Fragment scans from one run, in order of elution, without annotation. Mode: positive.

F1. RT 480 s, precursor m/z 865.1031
(157.1004,0.02) (813.5464,0.03) (813.8834,0.02)
(814.2275,0.03) (822.5696,0.01) (823.0633,0.01)
(823.3079,0.02) (847.5741,0.02) (847.9110,0.02)
(848.2357,0.02) (848.5781,0.02) (862.2464,0.15)
(862.5835,0.18) (862.8470,0.02) (862.9184,0.16)
(863.2548,0.11) (863.5867,0.04) (865.1026,1.00)

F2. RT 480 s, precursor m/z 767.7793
(685.4395,0.18) (753.0160,0.41) (753.2672,0.75)
(753.5179,0.76) (753.7733,0.45) (754.0159,0.14)
(764.0290,0.21) (764.2728,0.68) (764.5273,0.69)
(764.7780,0.52) (764.8496,0.28) (765.0264,0.24)
(765.1863,0.31) (765.2789,0.14) (765.5209,0.38)
(765.7643,0.11) (765.8499,0.11) (767.7788,1.00)

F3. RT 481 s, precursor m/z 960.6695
(117.0641,0.02) (157.0793,0.02) (389.2471,0.02)
(847.9024,0.02) (862.2490,0.02) (864.6028,0.03)
(865.1069,0.03) (865.6075,0.04) (882.2592,0.02)
(896.6015,0.03) (896.9392,0.02) (910.9543,0.03)
(911.2771,0.03) (911.6136,0.03) (912.6232,0.02)
(941.6468,0.02) (958.6989,0.02) (960.6702,1.00)

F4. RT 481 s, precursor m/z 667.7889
(132.9609,0.01) (172.9562,0.02) (214.9496,0.02)
(228.9687,0.01) (240.9481,0.01) (254.9659,0.02)
(268.9886,0.02) (519.2582,0.08) (520.2618,0.02)
(647.4424,0.01) (647.7646,0.01) (648.1058,0.23)
(648.4405,0.24) (648.7742,0.13) (649.1099,0.07)
(649.4432,0.02) (665.3522,0.03) (667.7883,1.00)

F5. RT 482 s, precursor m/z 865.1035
(157.1001,0.02) (794.5736,0.02) (813.5475,0.02)
(813.8810,0.03) (814.2156,0.02) (823.0634,0.02)
(823.3209,0.02) (847.9066,0.02) (848.2430,0.03)
(848.5751,0.03) (862.2471,0.08) (862.5832,0.16)
(862.8468,0.02) (862.9193,0.15) (863.0953,0.02)
(863.2534,0.09) (863.5842,0.03) (865.1028,1.00)

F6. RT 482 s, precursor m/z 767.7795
(685.4366,0.16) (738.7620,0.11) (753.0143,0.34)
(753.2679,0.66) (753.5190,0.63) (753.7684,0.43)
(754.0197,0.17) (764.0245,0.12) (764.2758,0.63)
(764.5253,0.72) (764.7784,0.43) (764.8525,0.23)
(765.0255,0.22) (765.1853,0.29) (765.2852,0.12)
(765.5192,0.22) (765.8501,0.15) (767.7792,1.00)

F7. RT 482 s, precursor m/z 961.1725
(104.9618,0.02) (117.0656,0.03) (447.2858,0.02)
(811.8185,0.02) (814.5590,0.02) (847.9285,0.03)
(848.2442,0.02) (864.5976,0.02) (865.1039,0.02)
(865.6083,0.02) (893.6104,0.02) (896.6058,0.03)
(896.9466,0.03) (910.9439,0.03) (911.9542,0.03)
(916.6118,0.02) (959.6460,0.05) (961.1722,1.00)

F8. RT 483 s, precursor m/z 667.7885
(104.9632,0.02) (117.0655,0.01) (172.9591,0.01)
(186.1023,0.02) (186.9758,0.02) (214.9498,0.01)
(228.9693,0.01) (371.2308,0.01) (447.2819,0.01)
(519.2599,0.07) (520.2585,0.02) (648.1073,0.16)
(648.4409,0.11) (648.7769,0.09) (649.1088,0.03)
(649.4510,0.02) (665.3583,0.02) (667.7872,1.00)

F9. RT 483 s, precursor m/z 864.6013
(157.0990,0.04) (753.5074,0.01) (794.5732,0.01)
(813.5522,0.02) (813.8865,0.02) (814.2151,0.02)
(815.3059,0.02) (815.5588,0.02) (823.0570,0.02)
(847.5800,0.02) (847.9075,0.01) (848.2294,0.02)
(848.8281,0.02) (862.2534,0.07) (862.5857,0.14)
(862.9185,0.10) (863.0869,0.02) (864.5992,1.00)

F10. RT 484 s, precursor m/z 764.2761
(102.0980,0.19) (435.2802,0.13) (685.4375,0.54)
(686.4369,0.22) (745.5071,0.14) (745.8303,0.16)
(749.4942,0.13) (753.0165,0.30) (753.2669,0.36)
(753.5208,0.44) (753.7711,0.13) (760.5181,0.23)
(760.8453,0.23) (761.1857,0.22) (762.0037,0.11)
(762.4998,0.31) (762.7640,0.14) (764.2749,1.00)

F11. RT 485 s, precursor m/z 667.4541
(172.9571,0.01) (186.9782,0.01) (214.9523,0.02)
(228.9709,0.01) (240.9533,0.02) (254.9649,0.01)
(409.2624,0.01) (438.2872,0.01) (447.2928,0.01)
(519.2556,0.05) (520.2567,0.03) (648.1038,0.06)
(648.4439,0.07) (648.7714,0.04) (649.1140,0.02)
(649.4403,0.01) (665.3466,0.02) (667.4542,1.00)

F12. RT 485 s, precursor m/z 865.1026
(157.1011,0.02) (186.9755,0.02) (668.1192,0.02)
(753.2542,0.03) (813.8843,0.02) (822.8047,0.02)
(826.3239,0.02) (847.5716,0.03) (847.9057,0.05)
(848.2358,0.02) (848.3317,0.03) (848.5833,0.03)
(862.2449,0.09) (862.5805,0.18) (862.9175,0.12)
(863.2562,0.04) (863.5775,0.03) (865.1017,1.00)

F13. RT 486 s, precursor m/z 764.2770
(641.4294,0.08) (667.7864,0.12) (685.4355,0.26)
(686.4379,0.13) (745.5029,0.08) (747.5139,0.09)
(751.4954,0.08) (753.0201,0.28) (753.2665,0.46)
(753.5200,0.21) (753.7684,0.08) (760.5150,0.10)
(760.8477,0.21) (761.1780,0.13) (761.4404,0.09)
(762.2556,0.17) (762.7278,0.08) (764.2752,1.00)

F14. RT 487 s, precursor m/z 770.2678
(685.4404,0.13) (686.4408,0.08) (738.5068,0.05)
(738.7650,0.08) (751.4919,0.06) (753.0165,0.43)
(753.2701,0.63) (753.5210,0.53) (753.7724,0.35)
(754.0211,0.14) (754.2742,0.09) (754.5206,0.05)
(767.2729,0.07) (767.5302,0.57) (767.7791,1.00)
(768.0303,0.95) (768.2823,0.62) (768.5313,0.31)

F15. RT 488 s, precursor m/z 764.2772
(102.0984,0.09) (554.3659,0.11) (667.4584,0.16)
(667.7858,0.11) (685.4434,0.31) (716.4870,0.08)
(746.5065,0.08) (753.0173,0.32) (753.2640,0.29)
(753.5216,0.19) (753.7703,0.12) (760.5087,0.12)
(760.7769,0.10) (760.8457,0.22) (761.1884,0.10)
(762.2496,0.15) (762.5002,0.15) (764.2728,1.00)

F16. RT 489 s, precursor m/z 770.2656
(685.4345,0.11) (686.4395,0.07) (738.7577,0.06)
(739.0105,0.05) (753.0162,0.34) (753.2688,0.50)
(753.5188,0.54) (753.7688,0.32) (754.0234,0.19)
(754.2715,0.08) (767.0290,0.06) (767.2787,0.07)
(767.5280,0.66) (767.7798,1.00) (768.0302,0.90)
(768.1135,0.05) (768.2805,0.57) (768.5312,0.27)

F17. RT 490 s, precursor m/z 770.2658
(667.7931,0.05) (685.4342,0.15) (686.4436,0.05)
(739.0097,0.09) (750.1755,0.06) (753.0182,0.35)
(753.2682,0.63) (753.5201,0.51) (753.7691,0.33)
(754.0192,0.15) (754.2635,0.07) (767.0212,0.06)
(767.2814,0.08) (767.5263,0.68) (767.7781,1.00)
(768.0322,0.92) (768.2821,0.58) (768.5319,0.30)

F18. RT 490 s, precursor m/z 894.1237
(157.0991,0.03) (753.2604,0.05) (782.5428,0.03)
(832.8939,0.06) (833.2289,0.10) (833.5743,0.04)
(833.8954,0.03) (847.9123,0.04) (848.2468,0.03)
(848.3365,0.04) (848.5737,0.05) (864.5991,0.04)
(865.1017,0.02) (867.2623,0.02) (867.5895,0.05)
(892.3570,0.04) (892.6075,0.07) (894.1243,1.00)

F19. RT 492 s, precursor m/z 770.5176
(685.4385,0.32) (686.4386,0.16) (687.4540,0.07)
(738.7617,0.08) (753.0201,0.41) (753.2703,0.56)
(753.5195,0.53) (753.7679,0.35) (754.0211,0.19)
(754.2749,0.11) (754.5225,0.06) (767.0181,0.05)
(767.5295,0.74) (767.7808,1.00) (768.0316,0.97)
(768.2822,0.68) (768.5320,0.36) (768.7808,0.15)

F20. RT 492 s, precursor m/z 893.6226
(157.1015,0.02) (226.9348,0.03) (765.0342,0.02)
(832.8996,0.09) (833.2333,0.13) (833.5657,0.06)
(833.8975,0.05) (838.5594,0.02) (847.9177,0.03)
(848.5814,0.03) (859.5838,0.02) (866.9160,0.03)
(867.2632,0.07) (867.5991,0.07) (867.9288,0.02)
(868.2604,0.03) (892.1086,0.04) (893.6209,1.00)

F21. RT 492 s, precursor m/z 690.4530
(172.9582,0.01) (254.9661,0.01) (667.1167,0.02)
(667.4527,0.34) (667.7875,0.31) (668.1224,0.19)
(668.4600,0.09) (668.7933,0.04) (669.1218,0.02)
(686.4401,0.13) (686.8035,0.17) (687.1364,0.55)
(687.3134,0.01) (687.4513,1.00) (687.8030,0.21)
(688.1393,0.08) (688.4501,0.15) (688.8037,0.02)

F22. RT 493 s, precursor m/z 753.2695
(88.0813,0.08) (409.2567,0.03) (667.4570,0.04)
(667.7876,0.03) (685.4385,0.52) (686.4421,0.29)
(687.4498,0.06) (738.5087,0.07) (738.7614,0.10)
(739.0119,0.10) (739.2570,0.05) (739.5157,0.05)
(750.1804,0.08) (750.5113,0.09) (750.8446,0.06)
(751.1831,0.03) (751.4991,0.05) (753.2690,1.00)

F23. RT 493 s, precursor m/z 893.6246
(158.9415,0.03) (226.9347,0.03) (229.1246,0.03)
(685.4397,0.02) (753.2717,0.02) (778.7905,0.02)
(815.3145,0.02) (815.5530,0.02) (832.8949,0.03)
(833.2332,0.07) (833.5680,0.05) (848.3218,0.02)
(866.9266,0.03) (867.2537,0.06) (867.5928,0.07)
(867.9244,0.03) (868.5905,0.02) (893.6239,1.00)

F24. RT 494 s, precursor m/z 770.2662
(685.4359,0.75) (686.4398,0.40) (687.4457,0.09)
(738.7587,0.05) (739.0083,0.06) (753.0187,0.38)
(753.2692,0.48) (753.5180,0.47) (753.7693,0.27)
(754.0226,0.16) (754.2739,0.05) (754.7683,0.05)
(767.2728,0.07) (767.5300,0.50) (767.7798,1.00)
(768.0306,0.87) (768.2827,0.57) (768.5342,0.35)

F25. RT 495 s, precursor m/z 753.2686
(88.0814,0.09) (467.3027,0.03) (496.3266,0.03)
(667.4496,0.04) (685.4365,0.86) (686.4397,0.45)
(687.4446,0.08) (688.4453,0.03) (738.5047,0.07)
(738.7577,0.09) (739.0055,0.08) (739.2552,0.05)
(750.1740,0.07) (750.5085,0.08) (750.8452,0.05)
(751.1802,0.03) (751.5001,0.03) (753.2682,1.00)

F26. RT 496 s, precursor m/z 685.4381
(685.4375,1.00)

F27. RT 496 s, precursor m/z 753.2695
(88.0816,0.12) (438.2872,0.02) (496.3240,0.02)
(525.3513,0.02) (554.3706,0.03) (685.4374,1.00)
(686.4403,0.55) (687.4424,0.12) (738.5109,0.06)
(738.7570,0.09) (739.0079,0.08) (739.2593,0.05)
(739.5075,0.02) (750.1742,0.06) (750.5125,0.09)
(750.8495,0.05) (751.5054,0.02) (753.2682,0.97)

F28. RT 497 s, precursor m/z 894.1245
(90.9486,0.03) (117.0657,0.03) (158.9413,0.07)
(229.1230,0.06) (685.4349,0.07) (686.4420,0.07)
(738.7563,0.03) (832.8975,0.03) (833.2300,0.05)
(833.5619,0.05) (848.3429,0.03) (866.9230,0.02)
(867.2538,0.03) (867.5864,0.06) (867.9342,0.05)
(892.3541,0.02) (892.6088,0.03) (894.1235,1.00)

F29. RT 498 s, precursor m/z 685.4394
(685.4390,1.00)

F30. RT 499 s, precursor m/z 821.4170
(158.1319,0.13) (685.4392,1.00) (686.4424,0.45)
(687.4446,0.11) (688.4512,0.03) (764.5297,0.02)
(767.7855,0.02) (779.0379,0.02) (779.2823,0.01)
(782.2967,0.02) (782.7923,0.02) (800.8024,0.03)
(801.0505,0.02) (818.2227,0.07) (818.5562,0.08)
(818.8938,0.06) (819.2235,0.05) (819.5565,0.02)

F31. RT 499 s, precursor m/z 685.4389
(685.4383,1.00)

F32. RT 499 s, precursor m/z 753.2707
(88.0816,0.07) (438.2809,0.02) (525.3502,0.02)
(641.4359,0.02) (685.4391,1.00) (686.4423,0.47)
(687.4468,0.12) (688.4468,0.02) (706.1498,0.02)
(738.5070,0.02) (738.7617,0.06) (739.0060,0.04)
(739.2593,0.03) (750.1758,0.05) (750.5111,0.04)
(750.8566,0.03) (751.1786,0.02) (753.2682,0.77)

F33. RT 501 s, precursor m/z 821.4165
(158.1322,0.09) (685.4391,1.00) (686.4425,0.48)
(687.1396,0.01) (687.4424,0.11) (688.4478,0.02)
(703.4465,0.01) (753.5215,0.01) (768.0283,0.01)
(779.0379,0.01) (779.2848,0.02) (801.0484,0.02)
(818.2253,0.04) (818.5583,0.06) (818.8960,0.04)
(819.2323,0.02) (819.5554,0.01)

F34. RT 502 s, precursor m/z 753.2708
(88.0812,0.08) (435.2815,0.01) (496.3279,0.01)
(685.4380,1.00) (686.4412,0.51) (686.8036,0.01)
(687.1352,0.01) (687.4445,0.11) (688.4514,0.02)
(738.5050,0.02) (738.7606,0.02) (739.0084,0.03)
(739.2542,0.02) (750.1769,0.02) (750.5135,0.03)
(750.8432,0.03) (751.5120,0.01) (753.2681,0.41)

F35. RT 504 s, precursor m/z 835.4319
(104.9634,0.01) (173.0576,0.01) (175.0127,0.02)
(176.0468,0.02) (685.4382,1.00) (686.4429,0.43)
(687.4453,0.11) (688.4441,0.01) (703.4495,0.01)
(726.4675,0.01) (753.2655,0.01) (833.2283,0.01)
(833.5695,0.01)

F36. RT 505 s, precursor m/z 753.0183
(88.0814,0.07) (583.3922,0.01) (685.4383,1.00)
(686.4406,0.58) (686.8029,0.02) (687.1310,0.01)
(687.4460,0.14) (688.4421,0.02) (706.1465,0.01)
(738.5070,0.02) (738.7570,0.03) (739.0143,0.01)
(739.2580,0.02) (749.5017,0.01) (750.1721,0.03)
(750.5151,0.05) (750.8467,0.04) (753.0176,0.30)

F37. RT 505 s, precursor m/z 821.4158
(158.1326,0.07) (685.4379,1.00) (686.4406,0.50)
(687.4467,0.14) (688.4514,0.02) (703.4529,0.01)
(726.4653,0.01) (800.8041,0.01) (801.0490,0.01)
(801.2981,0.01) (818.2203,0.04) (818.5590,0.05)
(818.8934,0.03) (819.2183,0.01) (819.5692,0.02)

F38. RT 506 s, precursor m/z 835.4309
(104.9644,0.01) (172.9596,0.02) (173.0584,0.03)
(175.0119,0.01) (176.0455,0.01) (176.9948,0.01)
(685.4380,1.00) (686.4398,0.47) (687.4442,0.12)
(688.4464,0.01) (703.4529,0.02) (753.2770,0.01)
(833.5710,0.02)

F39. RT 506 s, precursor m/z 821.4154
(156.9674,0.01) (158.1317,0.09) (685.4370,1.00)
(686.4408,0.51) (687.4438,0.13) (688.4463,0.02)
(703.4436,0.01) (753.5094,0.01) (764.5228,0.02)
(767.5354,0.01) (778.5359,0.01) (780.5173,0.01)
(800.7980,0.01) (801.2974,0.01) (818.2216,0.02)
(818.5548,0.03) (818.9034,0.04) (819.2332,0.01)

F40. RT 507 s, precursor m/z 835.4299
(104.9632,0.02) (173.0585,0.03) (175.0146,0.02)
(176.0449,0.01) (176.9934,0.02) (685.4375,1.00)
(686.4399,0.49) (687.4429,0.12) (688.4421,0.02)
(703.4396,0.01) (753.2669,0.02) (789.7952,0.01)
(790.0386,0.01) (815.3073,0.02) (815.5630,0.02)
(833.2335,0.02) (833.5702,0.01) (833.8214,0.01)

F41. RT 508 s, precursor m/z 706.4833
(176.0460,0.02) (495.2618,0.13) (496.2675,0.03)
(551.3276,0.22) (552.3351,0.05) (553.3306,0.02)
(607.3920,0.30) (608.3932,0.12) (663.4532,0.31)
(664.4572,0.09) (665.4628,0.03) (679.4619,0.02)
(686.8018,0.38) (687.1366,0.33) (687.4709,0.17)
(687.8031,0.08) (688.1428,0.02) (706.4844,1.00)

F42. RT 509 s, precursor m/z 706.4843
(467.3082,0.02) (495.2631,0.10) (496.2669,0.02)
(551.3257,0.20) (552.3318,0.05) (553.3462,0.02)
(607.3908,0.26) (608.3976,0.09) (663.4529,0.22)
(664.4551,0.08) (665.4572,0.02) (686.8016,0.36)
(687.1353,0.23) (687.4708,0.17) (687.8003,0.09)
(703.4166,0.03) (703.8865,0.01) (706.4830,1.00)

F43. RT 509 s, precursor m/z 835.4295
(172.9576,0.01) (173.0588,0.02) (175.0148,0.01)
(685.4369,1.00) (686.4391,0.44) (687.4431,0.11)
(706.1437,0.01) (753.2667,0.02) (753.5186,0.01)
(768.0355,0.01) (789.7861,0.02) (800.8018,0.02)
(801.0428,0.01) (815.0569,0.01) (815.3037,0.02)
(833.2336,0.01) (833.5657,0.01) (833.8228,0.02)

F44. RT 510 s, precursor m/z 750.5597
(88.0816,0.08) (583.3942,0.02) (612.4149,0.02)
(685.4362,1.00) (686.4403,0.38) (686.7950,0.03)
(687.1380,0.03) (687.4454,0.08) (687.8120,0.02)
(705.8124,0.02) (706.1509,0.03) (706.4842,0.04)
(725.8320,0.02) (726.1718,0.02) (738.7687,0.02)
(739.2549,0.02) (746.9171,0.04) (748.0982,0.02)

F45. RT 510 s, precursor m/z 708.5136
(439.2053,0.03) (495.2622,0.15) (496.2650,0.06)
(551.3253,0.15) (552.3308,0.06) (607.3901,0.13)
(608.3925,0.07) (663.4531,0.06) (664.4632,0.03)
(686.8030,0.24) (687.1353,0.28) (687.4714,0.17)
(687.8028,0.07) (705.4807,0.15) (705.8114,0.19)
(706.1476,0.75) (706.4826,1.00) (706.8170,0.65)

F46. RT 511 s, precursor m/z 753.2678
(88.0809,0.05) (409.2598,0.02) (447.2891,0.02)
(685.4358,0.55) (686.4410,0.27) (687.4440,0.06)
(706.1509,0.04) (706.4829,0.04) (706.8203,0.02)
(738.5069,0.02) (738.7559,0.04) (739.0048,0.06)
(739.2585,0.03) (750.1729,0.04) (750.5063,0.05)
(750.8354,0.03) (751.1766,0.02) (753.2668,1.00)

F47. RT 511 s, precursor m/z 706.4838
(380.2343,0.01) (447.2894,0.01) (495.2629,0.05)
(496.2676,0.03) (551.3275,0.07) (552.3236,0.03)
(607.3904,0.13) (608.3889,0.03) (663.4561,0.12)
(664.4576,0.05) (686.7996,0.22) (687.1336,0.17)
(687.4703,0.15) (687.8026,0.06) (688.1431,0.01)
(703.4285,0.04) (704.4280,0.03) (706.4828,1.00)

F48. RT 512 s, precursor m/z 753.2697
(88.0824,0.05) (409.2634,0.02) (438.2814,0.03)
(525.3483,0.02) (685.4369,0.31) (686.4411,0.17)
(687.4469,0.06) (706.1518,0.06) (706.4844,0.05)
(706.8226,0.02) (738.5071,0.04) (738.7612,0.04)
(739.0123,0.03) (739.2643,0.02) (750.1730,0.03)
(750.5078,0.04) (750.8482,0.03) (753.2690,1.00)

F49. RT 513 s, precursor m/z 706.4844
(117.0636,0.02) (254.9676,0.02) (380.2378,0.02)
(409.2504,0.02) (495.2596,0.02) (551.3250,0.05)
(552.3317,0.02) (607.3882,0.06) (608.3990,0.02)
(663.4526,0.07) (664.4614,0.03) (665.4598,0.02)
(686.8044,0.18) (687.1364,0.14) (687.4761,0.05)
(687.8105,0.03) (703.4287,0.06) (706.4827,1.00)

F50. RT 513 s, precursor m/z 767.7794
(102.0997,0.10) (685.4369,0.49) (686.4391,0.16)
(706.4838,0.14) (706.8161,0.12) (753.0181,0.40)
(753.2683,0.81) (753.5178,0.66) (753.7703,0.44)
(754.0182,0.21) (764.0256,0.12) (764.2735,0.56)
(764.5257,0.54) (764.7773,0.38) (765.0230,0.19)
(765.2798,0.10) (765.5148,0.09) (767.7792,1.00)

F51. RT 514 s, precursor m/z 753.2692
(88.0814,0.05) (435.2807,0.02) (496.3278,0.03)
(685.4365,0.25) (686.4421,0.15) (687.4461,0.03)
(706.1508,0.06) (706.4845,0.08) (706.8180,0.02)
(732.9899,0.02) (738.5060,0.03) (738.7568,0.04)
(739.0066,0.04) (739.2571,0.04) (750.1818,0.03)
(750.5105,0.04) (750.8454,0.02) (753.2677,1.00)

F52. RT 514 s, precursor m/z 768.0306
(102.0994,0.12) (685.4367,0.42) (686.4400,0.15)
(706.4897,0.16) (706.8216,0.16) (753.0193,0.45)
(753.2700,0.77) (753.5205,0.56) (753.7706,0.39)
(754.0192,0.20) (754.2695,0.10) (764.2776,0.37)
(764.5274,0.45) (764.7766,0.29) (765.0288,0.17)
(765.2731,0.09) (765.5160,0.08) (768.0289,1.00)

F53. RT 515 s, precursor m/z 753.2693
(88.0817,0.03) (438.2809,0.02) (467.3074,0.02)
(496.3253,0.02) (525.3480,0.02) (685.4370,0.20)
(686.4406,0.12) (687.4443,0.03) (706.1490,0.04)
(706.4844,0.06) (706.8153,0.03) (738.5047,0.04)
(738.7570,0.03) (739.0098,0.02) (739.2562,0.02)
(750.1763,0.02) (750.5130,0.02) (753.2684,1.00)

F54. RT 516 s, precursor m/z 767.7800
(102.0985,0.16) (685.4333,0.27) (686.4423,0.10)
(706.1469,0.11) (706.4832,0.18) (706.8191,0.11)
(753.0174,0.36) (753.2688,0.65) (753.5194,0.58)
(753.7692,0.32) (754.0223,0.14) (764.0191,0.11)
(764.2758,0.29) (764.5250,0.43) (764.7747,0.29)
(765.0254,0.15) (765.2844,0.08) (767.7787,1.00)

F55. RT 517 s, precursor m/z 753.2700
(88.0816,0.04) (409.2614,0.02) (583.3916,0.02)
(685.4395,0.20) (686.4443,0.10) (687.4438,0.02)
(706.1508,0.07) (706.4872,0.07) (706.8196,0.04)
(707.1520,0.02) (738.5013,0.02) (738.7607,0.04)
(739.0055,0.03) (739.2598,0.03) (749.8469,0.02)
(750.1743,0.02) (750.5045,0.03) (753.2693,1.00)

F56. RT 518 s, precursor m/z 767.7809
(102.1000,0.11) (685.4367,0.24) (686.4412,0.13)
(706.1456,0.12) (706.4843,0.24) (706.8184,0.25)
(753.0188,0.42) (753.2689,0.71) (753.5186,0.51)
(753.7711,0.35) (754.0229,0.14) (764.0201,0.13)
(764.2789,0.42) (764.5266,0.39) (764.7756,0.29)
(765.0287,0.17) (765.5203,0.08) (767.7799,1.00)

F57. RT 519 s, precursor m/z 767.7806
(102.0987,0.12) (685.4353,0.25) (686.4431,0.09)
(706.1478,0.11) (706.4827,0.21) (706.8203,0.13)
(707.1501,0.09) (753.0195,0.41) (753.2708,0.61)
(753.5208,0.61) (753.7692,0.29) (754.0214,0.22)
(764.0288,0.10) (764.2736,0.35) (764.5251,0.46)
(764.7775,0.37) (765.0295,0.14) (767.7803,1.00)

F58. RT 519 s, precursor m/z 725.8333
(685.4380,1.00) (686.4417,0.50) (687.4438,0.10)
(703.4482,0.01) (704.4575,0.01) (706.1498,0.07)
(706.4836,0.08) (706.8191,0.04) (707.1548,0.02)
(725.8309,0.13)

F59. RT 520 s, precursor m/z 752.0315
(525.3472,0.15) (685.4387,1.00) (686.4419,0.45)
(706.1524,0.21) (706.4893,0.29) (706.8184,0.27)
(725.4971,0.13) (725.8347,0.48) (726.1636,0.41)
(726.5024,0.14) (732.7432,0.10) (732.9893,0.10)
(738.5026,0.14) (738.7656,0.11) (739.5098,0.11)
(749.5078,0.13) (749.8387,0.17) (750.1785,0.10)

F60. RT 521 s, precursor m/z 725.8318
(685.4378,1.00) (686.4406,0.47) (687.4451,0.11)
(688.4484,0.01) (703.4432,0.02) (706.1495,0.07)
(706.4826,0.07) (706.8210,0.04) (707.1498,0.03)
(725.8327,0.17)

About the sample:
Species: Paenibacillus
MS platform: impact HD
Medium: Nutrient Broth
Time: 48 h
Treatment: no additive
Material: bacterial culture extract
Data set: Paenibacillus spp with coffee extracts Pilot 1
